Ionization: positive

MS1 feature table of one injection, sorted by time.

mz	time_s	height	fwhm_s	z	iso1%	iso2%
334.029	189	8.9e1	3	-	-	-
117.089	189	3.2e1	3	-	-	-
186.954	191	6.0e1	39	-	-	-
154.981	191	3.1e1	6	-	-	-
339.984	192	7.3e1	3	-	-	-
155.032	192	6.9e1	3	-	-	-
423.041	192	4.5e1	2	-	-	-
627.059	192	3.5e1	3	-	-	-
413.138	193	6.2e1	3	-	-	-
130.006	195	5.3e1	39	-	-	-
141.957	196	8.9e1	33	-	-	-
111.018	196	4.3e1	40	-	-	-
518.071	199	9.3e1	5	-	-	-
420.104	199	4.8e1	4	-	-	-
1004.254	200	1.0e2	2	1	51	35
436.139	200	9.5e1	4	-	-	-
1504.301	200	9.4e1	3	1	71	-
452.110	200	7.7e1	4	-	-	-
749.158	200	7.3e1	3	-	-	-
799.125	200	7.0e1	3	1	75	-
846.111	200	4.8e1	2	1	47	-
751.159	200	4.6e1	3	-	-	-
1046.141	200	4.3e1	2	-	-	-
573.149	200	4.2e1	3	-	-	-
516.089	200	3.8e1	5	-	-	-
308.022	200	3.1e1	3	-	-	-
960.180	200	1.2e2	3	1	72	-
383.134	200	1.1e2	2	-	-	-
234.095	200	1.1e2	5	-	-	-
255.110	200	1.1e2	3	-	-	-
186.120	200	1.0e2	4	-	-	-
748.142	200	8.7e1	3	-	-	-
136.111	200	8.1e1	3	-	-	-
438.115	200	7.2e1	5	-	-	-
1537.239	200	7.1e1	3	-	-	-
496.115	200	7.0e1	4	-	-	-
396.145	200	5.8e1	3	-	-	-
1025.176	200	5.2e1	4	-	-	-
1009.199	200	4.6e1	3	-	-	-
170.096	200	4.5e1	3	-	-	-
154.121	200	3.3e1	2	-	-	-
695.227	201	1.1e2	3	-	-	-
256.102	201	3.3e1	3	-	-	-
623.171	201	8.1e1	3	-	-	-
817.166	202	1.2e2	2	-	-	-
998.089	202	5.0e1	3	-	-	-
997.090	202	4.3e1	3	-	-	-
401.096	202	4.2e1	3	-	-	-
754.087	202	3.9e1	3	-	-	-
1461.194	202	3.1e1	3	-	-	-
449.061	202	5.1e1	4	-	-	-
422.014	203	1.0e2	4	-	-	-
139.035	205	1.1e2	3	-	-	-
233.982	205	5.5e1	2	-	-	-
225.073	206	6.7e1	3	-	-	-
141.957	209	7.8e1	16	-	-	-
148.079	209	3.1e1	2	-	-	-
457.108	211	3.8e1	5	-	-	-
757.210	213	7.0e1	3	-	-	-
128.950	214	7.2e1	27	-	-	-
279.132	214	6.0e1	2	-	-	-
111.983	216	2.9e1	14	-	-	-
102.012	217	4.6e1	27	-	-	-
154.987	217	3.3e1	17	-	-	-
186.953	218	6.4e1	6	-	-	-
268.098	220	4.1e1	3	-	-	-
141.959	222	8.7e1	3	-	-	-
174.112	222	3.3e1	3	-	-	-
434.111	224	5.9e1	3	-	-	-
795.122	224	3.6e1	3	-	-	-
649.074	224	3.4e1	3	-	-	-
422.126	225	6.5e1	4	-	-	-
364.119	225	1.2e2	2	-	-	-
182.969	227	3.0e1	4	-	-	-
521.197	228	3.0e1	3	-	-	-
154.987	228	3.4e1	7	-	-	-
420.156	229	6.9e1	3	-	-	-
307.174	229	3.8e1	3	-	-	-
673.116	230	1.3e2	3	-	-	-
797.210	230	9.6e1	3	-	-	-
325.107	230	9.2e1	3	-	-	-
994.248	230	5.4e1	2	-	-	-
675.123	230	4.7e1	4	-	-	-
482.048	230	4.3e1	4	-	-	-
1061.238	230	3.8e1	3	-	-	-
449.050	230	3.5e1	2	-	-	-
207.413	230	1.1e2	2	-	-	-
378.021	230	9.2e1	2	-	-	-
418.166	230	8.7e1	3	-	-	-
414.073	230	8.3e1	3	-	-	-
369.109	230	8.3e1	7	-	-	-
432.178	230	7.7e1	3	-	-	-
233.081	230	5.3e1	4	-	-	-
531.161	230	4.9e1	3	-	-	-
792.707	230	4.6e1	3	-	-	-
459.053	230	4.5e1	2	-	-	-
145.048	230	4.4e1	2	-	-	-
141.957	231	8.1e1	18	-	-	-
174.967	231	7.7e1	5	-	-	-
406.087	231	4.1e1	3	-	-	-
